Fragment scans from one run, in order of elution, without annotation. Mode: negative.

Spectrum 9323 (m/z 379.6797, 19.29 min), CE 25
| m/z | rel. int. |
|---|---|
| 110.935 | 3 |
| 126.904 | 9 |
| 137.865 | 2 |
| 168.042 | 4 |
| 227.742 | 4 |
| 227.764 | 6 |
| 252.776 | 100 |

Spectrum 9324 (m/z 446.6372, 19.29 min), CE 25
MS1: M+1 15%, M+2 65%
| m/z | rel. int. |
|---|---|
| 79.047 | 5 |
| 126.903 | 100 |
| 143.886 | 5 |
| 149.924 | 6 |
| 162.837 | 6 |
| 184.861 | 6 |
| 436.197 | 5 |

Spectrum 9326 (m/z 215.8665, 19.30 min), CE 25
| m/z | rel. int. |
|---|---|
| 125.871 | 85 |
| 144.007 | 32 |
| 157.861 | 100 |

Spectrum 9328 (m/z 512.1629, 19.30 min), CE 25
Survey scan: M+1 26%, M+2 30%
| m/z | rel. int. |
|---|---|
| 110.944 | 21 |
| 180.196 | 23 |
| 436.149 | 100 |
| 454.156 | 25 |
| 466.157 | 74 |
| 484.165 | 47 |

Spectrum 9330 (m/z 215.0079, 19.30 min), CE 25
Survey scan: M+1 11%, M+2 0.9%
| m/z | rel. int. |
|---|---|
| 214.960 | 1 |
| 214.969 | 1 |
| 215.008 | 100 |
| 215.047 | 1 |
| 215.057 | 1 |

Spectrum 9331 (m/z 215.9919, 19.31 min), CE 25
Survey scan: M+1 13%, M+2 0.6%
| m/z | rel. int. |
|---|---|
| 125.871 | 6 |
| 144.007 | 2 |
| 157.861 | 6 |
| 215.991 | 100 |

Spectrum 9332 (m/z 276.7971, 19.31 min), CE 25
| m/z | rel. int. |
|---|---|
| 92.926 | 1 |
| 126.903 | 37 |
| 276.797 | 100 |

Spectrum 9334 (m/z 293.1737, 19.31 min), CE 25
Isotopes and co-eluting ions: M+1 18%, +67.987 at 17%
| m/z | rel. int. |
|---|---|
| 92.926 | 4 |
| 110.935 | 3 |
| 126.903 | 14 |
| 156.894 | 4 |
| 193.159 | 4 |
| 208.064 | 3 |
| 220.145 | 17 |
| 221.153 | 77 |
| 236.103 | 100 |
| 293.176 | 62 |

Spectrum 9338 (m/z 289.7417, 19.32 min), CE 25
| m/z | rel. int. |
|---|---|
| 162.837 | 100 |
| 177.911 | 9 |
| 215.127 | 2 |
| 221.901 | 4 |
| 226.957 | 5 |
| 289.741 | 4 |

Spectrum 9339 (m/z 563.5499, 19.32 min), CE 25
| m/z | rel. int. |
|---|---|
| 87.314 | 4 |
| 121.696 | 3 |
| 154.305 | 3 |
| 278.212 | 4 |
| 436.646 | 100 |
| 563.550 | 4 |

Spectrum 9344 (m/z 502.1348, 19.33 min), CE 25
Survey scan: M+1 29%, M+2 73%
| m/z | rel. int. |
|---|---|
| 98.271 | 6 |
| 158.449 | 5 |
| 220.851 | 16 |
| 227.332 | 11 |
| 237.475 | 4 |
| 301.524 | 7 |
| 301.556 | 5 |
| 456.129 | 100 |

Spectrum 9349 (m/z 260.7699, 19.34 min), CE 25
| m/z | rel. int. |
|---|---|
| 125.095 | 15 |
| 126.903 | 100 |
| 187.095 | 29 |
| 246.732 | 3 |
| 260.770 | 79 |

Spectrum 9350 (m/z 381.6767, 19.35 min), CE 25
| m/z | rel. int. |
|---|---|
| 103.119 | 3 |
| 126.903 | 23 |
| 254.743 | 5 |
| 254.773 | 100 |
| 265.147 | 5 |
| 291.705 | 3 |
| 381.677 | 5 |

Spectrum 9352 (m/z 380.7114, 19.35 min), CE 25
| m/z | rel. int. |
|---|---|
| 126.903 | 100 |
| 227.783 | 2 |
| 380.711 | 73 |

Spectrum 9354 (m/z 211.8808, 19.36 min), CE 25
| m/z | rel. int. |
|---|---|
| 126.903 | 100 |
| 211.881 | 23 |

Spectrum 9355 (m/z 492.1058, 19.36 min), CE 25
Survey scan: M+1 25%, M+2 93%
| m/z | rel. int. |
|---|---|
| 78.092 | 2 |
| 144.883 | 3 |
| 168.026 | 3 |
| 220.852 | 22 |
| 228.782 | 6 |
| 285.792 | 3 |
| 418.856 | 3 |
| 456.129 | 100 |
| 492.106 | 46 |

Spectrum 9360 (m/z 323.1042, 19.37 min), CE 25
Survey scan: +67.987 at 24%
| m/z | rel. int. |
|---|---|
| 126.903 | 4 |
| 186.859 | 3 |
| 263.888 | 3 |
| 265.146 | 100 |
| 265.179 | 3 |
| 317.110 | 2 |
| 323.105 | 11 |

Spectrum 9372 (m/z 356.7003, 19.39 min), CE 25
| m/z | rel. int. |
|---|---|
| 125.935 | 4 |
| 126.903 | 74 |
| 170.943 | 4 |
| 222.848 | 6 |
| 310.903 | 16 |
| 356.700 | 100 |

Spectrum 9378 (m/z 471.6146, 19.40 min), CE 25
| m/z | rel. int. |
|---|---|
| 97.064 | 16 |
| 110.931 | 2 |
| 113.023 | 6 |
| 126.903 | 4 |
| 159.064 | 8 |
| 215.090 | 5 |
| 227.202 | 2 |
| 227.763 | 5 |
| 233.100 | 8 |
| 255.183 | 3 |
| 255.232 | 14 |
| 261.134 | 2 |
| 344.711 | 100 |
| 423.209 | 2 |

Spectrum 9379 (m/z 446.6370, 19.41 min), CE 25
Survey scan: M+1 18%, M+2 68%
| m/z | rel. int. |
|---|---|
| 126.903 | 100 |
| 137.962 | 6 |
| 147.961 | 5 |
| 162.836 | 8 |
| 229.010 | 5 |
| 260.284 | 5 |

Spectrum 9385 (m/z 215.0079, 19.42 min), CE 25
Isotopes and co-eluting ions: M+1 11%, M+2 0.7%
| m/z | rel. int. |
|---|---|
| 214.969 | 1 |
| 215.008 | 100 |
| 215.047 | 1 |
| 215.057 | 1 |

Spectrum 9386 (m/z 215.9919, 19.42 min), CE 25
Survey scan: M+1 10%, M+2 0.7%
| m/z | rel. int. |
|---|---|
| 125.871 | 6 |
| 144.007 | 3 |
| 157.861 | 6 |
| 215.992 | 100 |

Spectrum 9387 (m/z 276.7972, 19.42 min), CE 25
| m/z | rel. int. |
|---|---|
| 92.926 | 2 |
| 126.903 | 40 |
| 276.797 | 100 |

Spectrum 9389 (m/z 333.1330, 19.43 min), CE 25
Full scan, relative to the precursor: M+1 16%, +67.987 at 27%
| m/z | rel. int. |
|---|---|
| 126.903 | 3 |
| 265.146 | 100 |
| 265.179 | 3 |

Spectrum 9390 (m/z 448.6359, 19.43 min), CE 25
| m/z | rel. int. |
|---|---|
| 87.651 | 3 |
| 126.903 | 53 |
| 144.891 | 3 |
| 228.607 | 5 |
| 301.546 | 4 |
| 448.635 | 100 |

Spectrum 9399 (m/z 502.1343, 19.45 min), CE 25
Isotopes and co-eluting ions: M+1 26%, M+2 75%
| m/z | rel. int. |
|---|---|
| 117.041 | 3 |
| 125.901 | 2 |
| 217.864 | 3 |
| 220.851 | 23 |
| 228.807 | 5 |
| 263.135 | 3 |
| 456.068 | 2 |
| 456.129 | 100 |

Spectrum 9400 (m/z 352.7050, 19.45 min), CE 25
| m/z | rel. int. |
|---|---|
| 126.030 | 2 |
| 126.903 | 73 |
| 144.892 | 3 |
| 146.937 | 7 |
| 218.866 | 3 |
| 232.098 | 3 |
| 352.705 | 100 |

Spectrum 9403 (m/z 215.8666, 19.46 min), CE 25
| m/z | rel. int. |
|---|---|
| 125.871 | 74 |
| 144.007 | 30 |
| 157.861 | 100 |

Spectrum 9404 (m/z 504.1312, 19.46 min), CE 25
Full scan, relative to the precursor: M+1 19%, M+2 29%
| m/z | rel. int. |
|---|---|
| 109.973 | 6 |
| 153.884 | 5 |
| 187.940 | 9 |
| 197.208 | 7 |
| 222.849 | 19 |
| 231.930 | 16 |
| 299.918 | 7 |
| 458.127 | 100 |

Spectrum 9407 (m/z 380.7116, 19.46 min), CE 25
| m/z | rel. int. |
|---|---|
| 126.903 | 100 |
| 227.777 | 3 |
| 380.711 | 47 |

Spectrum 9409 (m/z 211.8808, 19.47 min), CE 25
| m/z | rel. int. |
|---|---|
| 126.903 | 100 |
| 211.881 | 23 |

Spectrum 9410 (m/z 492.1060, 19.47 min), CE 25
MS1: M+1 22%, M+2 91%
| m/z | rel. int. |
|---|---|
| 89.978 | 2 |
| 126.903 | 4 |
| 220.851 | 23 |
| 297.862 | 3 |
| 299.887 | 3 |
| 397.239 | 3 |
| 454.133 | 4 |
| 456.129 | 100 |
| 492.106 | 47 |

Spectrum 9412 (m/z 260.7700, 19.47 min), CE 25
| m/z | rel. int. |
|---|---|
| 125.096 | 10 |
| 126.903 | 100 |
| 187.096 | 25 |
| 260.770 | 78 |

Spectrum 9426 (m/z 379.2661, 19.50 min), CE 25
| m/z | rel. int. |
|---|---|
| 126.903 | 41 |
| 138.897 | 22 |
| 174.954 | 93 |
| 184.861 | 88 |
| 208.101 | 20 |
| 242.943 | 45 |
| 252.775 | 100 |

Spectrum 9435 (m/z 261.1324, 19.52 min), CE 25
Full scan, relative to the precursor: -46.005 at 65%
| m/z | rel. int. |
|---|---|
| 125.096 | 37 |
| 126.903 | 100 |
| 159.064 | 3 |
| 169.085 | 3 |
| 187.095 | 74 |
| 217.085 | 4 |
| 227.829 | 2 |
| 230.757 | 4 |
| 261.132 | 41 |

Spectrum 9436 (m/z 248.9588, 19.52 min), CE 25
| m/z | rel. int. |
|---|---|
| 99.924 | 7 |
| 112.984 | 100 |
| 115.918 | 4 |
| 126.903 | 7 |
| 143.104 | 3 |
| 158.937 | 6 |
| 162.936 | 3 |
| 168.030 | 3 |
| 210.952 | 3 |
| 215.158 | 3 |
| 229.253 | 4 |

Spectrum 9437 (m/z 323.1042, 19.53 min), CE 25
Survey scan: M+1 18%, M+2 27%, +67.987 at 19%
| m/z | rel. int. |
|---|---|
| 126.904 | 3 |
| 229.967 | 4 |
| 265.146 | 100 |
| 289.904 | 2 |
| 323.103 | 10 |

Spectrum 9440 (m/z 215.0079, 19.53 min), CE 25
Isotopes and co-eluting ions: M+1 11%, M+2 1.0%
| m/z | rel. int. |
|---|---|
| 214.960 | 1 |
| 214.969 | 1 |
| 215.008 | 100 |
| 215.047 | 1 |
| 215.057 | 1 |

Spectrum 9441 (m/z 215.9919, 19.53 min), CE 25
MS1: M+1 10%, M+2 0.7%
| m/z | rel. int. |
|---|---|
| 125.871 | 5 |
| 144.007 | 2 |
| 157.861 | 6 |
| 215.991 | 100 |

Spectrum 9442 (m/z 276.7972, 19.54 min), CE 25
| m/z | rel. int. |
|---|---|
| 92.926 | 2 |
| 126.903 | 37 |
| 276.797 | 100 |

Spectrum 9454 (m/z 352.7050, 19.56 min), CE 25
| m/z | rel. int. |
|---|---|
| 126.903 | 65 |
| 143.917 | 2 |
| 146.937 | 4 |
| 190.928 | 1 |
| 267.139 | 1 |
| 280.014 | 1 |
| 320.030 | 1 |
| 338.874 | 2 |
| 352.705 | 100 |

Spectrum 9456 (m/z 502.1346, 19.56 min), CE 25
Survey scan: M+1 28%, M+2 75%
| m/z | rel. int. |
|---|---|
| 214.135 | 5 |
| 220.851 | 22 |
| 232.095 | 7 |
| 423.473 | 5 |
| 456.128 | 100 |

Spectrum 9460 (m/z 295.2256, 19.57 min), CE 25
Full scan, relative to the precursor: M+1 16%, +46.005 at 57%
| m/z | rel. int. |
|---|---|
| 110.934 | 3 |
| 143.031 | 4 |
| 152.903 | 4 |
| 158.976 | 7 |
| 263.226 | 3 |
| 295.226 | 100 |

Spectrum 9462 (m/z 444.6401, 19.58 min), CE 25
| m/z | rel. int. |
|---|---|
| 126.903 | 100 |
| 168.036 | 3 |
| 231.881 | 3 |
| 276.137 | 2 |

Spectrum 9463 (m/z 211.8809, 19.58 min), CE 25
| m/z | rel. int. |
|---|---|
| 126.903 | 100 |
| 211.881 | 20 |

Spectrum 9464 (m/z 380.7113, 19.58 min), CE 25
| m/z | rel. int. |
|---|---|
| 126.903 | 100 |
| 380.711 | 56 |

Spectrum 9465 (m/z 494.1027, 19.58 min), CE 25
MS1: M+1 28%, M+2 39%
| m/z | rel. int. |
|---|---|
| 220.851 | 5 |
| 221.901 | 5 |
| 222.848 | 17 |
| 231.928 | 4 |
| 289.889 | 4 |
| 332.023 | 4 |
| 332.077 | 4 |
| 456.130 | 34 |
| 458.126 | 100 |
| 483.023 | 4 |
| 494.103 | 59 |

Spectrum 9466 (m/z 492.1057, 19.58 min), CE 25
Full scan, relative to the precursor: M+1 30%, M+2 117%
| m/z | rel. int. |
|---|---|
| 76.281 | 3 |
| 94.206 | 3 |
| 220.852 | 21 |
| 227.557 | 4 |
| 301.548 | 5 |
| 456.130 | 100 |
| 492.106 | 45 |

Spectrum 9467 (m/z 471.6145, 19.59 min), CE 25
| m/z | rel. int. |
|---|---|
| 97.064 | 22 |
| 102.860 | 3 |
| 113.023 | 5 |
| 125.095 | 3 |
| 126.903 | 5 |
| 159.065 | 10 |
| 215.090 | 6 |
| 233.102 | 10 |
| 255.230 | 18 |
| 269.210 | 4 |
| 311.937 | 3 |
| 344.711 | 100 |
| 358.985 | 3 |
| 370.250 | 4 |
| 410.089 | 3 |

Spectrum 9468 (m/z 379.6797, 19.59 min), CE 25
| m/z | rel. int. |
|---|---|
| 126.904 | 10 |
| 168.034 | 4 |
| 174.955 | 5 |
| 252.776 | 100 |

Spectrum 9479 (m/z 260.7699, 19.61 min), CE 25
| m/z | rel. int. |
|---|---|
| 79.006 | 2 |
| 125.096 | 11 |
| 126.903 | 100 |
| 178.968 | 2 |
| 187.096 | 32 |
| 260.770 | 78 |

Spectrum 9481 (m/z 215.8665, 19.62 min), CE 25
| m/z | rel. int. |
|---|---|
| 125.871 | 77 |
| 144.007 | 33 |
| 157.861 | 100 |

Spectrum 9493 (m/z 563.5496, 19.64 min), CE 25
| m/z | rel. int. |
|---|---|
| 98.258 | 6 |
| 118.629 | 6 |
| 124.391 | 4 |
| 213.348 | 5 |
| 221.615 | 5 |
| 231.558 | 5 |
| 301.553 | 6 |
| 427.771 | 7 |
| 436.646 | 100 |

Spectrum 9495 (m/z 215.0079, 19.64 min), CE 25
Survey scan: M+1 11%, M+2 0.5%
| m/z | rel. int. |
|---|---|
| 214.958 | 1 |
| 215.008 | 100 |
| 215.056 | 1 |

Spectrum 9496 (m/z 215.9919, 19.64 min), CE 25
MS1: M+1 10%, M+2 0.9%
| m/z | rel. int. |
|---|---|
| 125.871 | 5 |
| 144.007 | 2 |
| 157.861 | 6 |
| 215.992 | 100 |

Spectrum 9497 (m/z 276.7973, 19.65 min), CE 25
| m/z | rel. int. |
|---|---|
| 92.926 | 1 |
| 126.903 | 38 |
| 229.094 | 1 |
| 276.797 | 100 |

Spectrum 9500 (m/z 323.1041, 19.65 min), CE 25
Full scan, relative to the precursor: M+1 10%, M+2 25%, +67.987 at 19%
| m/z | rel. int. |
|---|---|
| 91.978 | 2 |
| 102.955 | 3 |
| 126.903 | 4 |
| 186.857 | 3 |
| 186.928 | 3 |
| 265.113 | 3 |
| 265.146 | 100 |
| 305.208 | 2 |
| 323.106 | 11 |

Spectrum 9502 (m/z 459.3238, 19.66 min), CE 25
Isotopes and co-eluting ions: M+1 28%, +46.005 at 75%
| m/z | rel. int. |
|---|---|
| 110.920 | 3 |
| 113.999 | 3 |
| 222.847 | 7 |
| 234.139 | 2 |
| 241.918 | 3 |
| 259.215 | 3 |
| 265.147 | 11 |
| 295.946 | 3 |
| 323.102 | 4 |
| 367.422 | 3 |
| 459.324 | 100 |

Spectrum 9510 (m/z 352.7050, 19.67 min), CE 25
| m/z | rel. int. |
|---|---|
| 80.965 | 2 |
| 126.903 | 69 |
| 144.887 | 2 |
| 146.936 | 7 |
| 190.927 | 2 |
| 218.867 | 3 |
| 267.148 | 2 |
| 352.705 | 100 |

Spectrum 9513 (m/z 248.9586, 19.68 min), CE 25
| m/z | rel. int. |
|---|---|
| 99.924 | 6 |
| 112.984 | 100 |
| 115.919 | 3 |
| 122.118 | 3 |
| 126.903 | 8 |
| 158.937 | 4 |
| 181.050 | 3 |
| 196.928 | 2 |
| 210.952 | 6 |

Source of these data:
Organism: Mus musculus
MS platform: Thermo Q Exactive Plus Orbitrap
Study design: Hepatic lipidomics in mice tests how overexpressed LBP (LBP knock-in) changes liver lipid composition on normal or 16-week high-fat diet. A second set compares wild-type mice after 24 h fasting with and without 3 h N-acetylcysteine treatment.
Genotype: LBP overexpression knock-in (LBP KI/KI)
Material: liver
Time: 16 weeks
Treatment: normal diet
Method: negative mode, reversed phase C18
Project: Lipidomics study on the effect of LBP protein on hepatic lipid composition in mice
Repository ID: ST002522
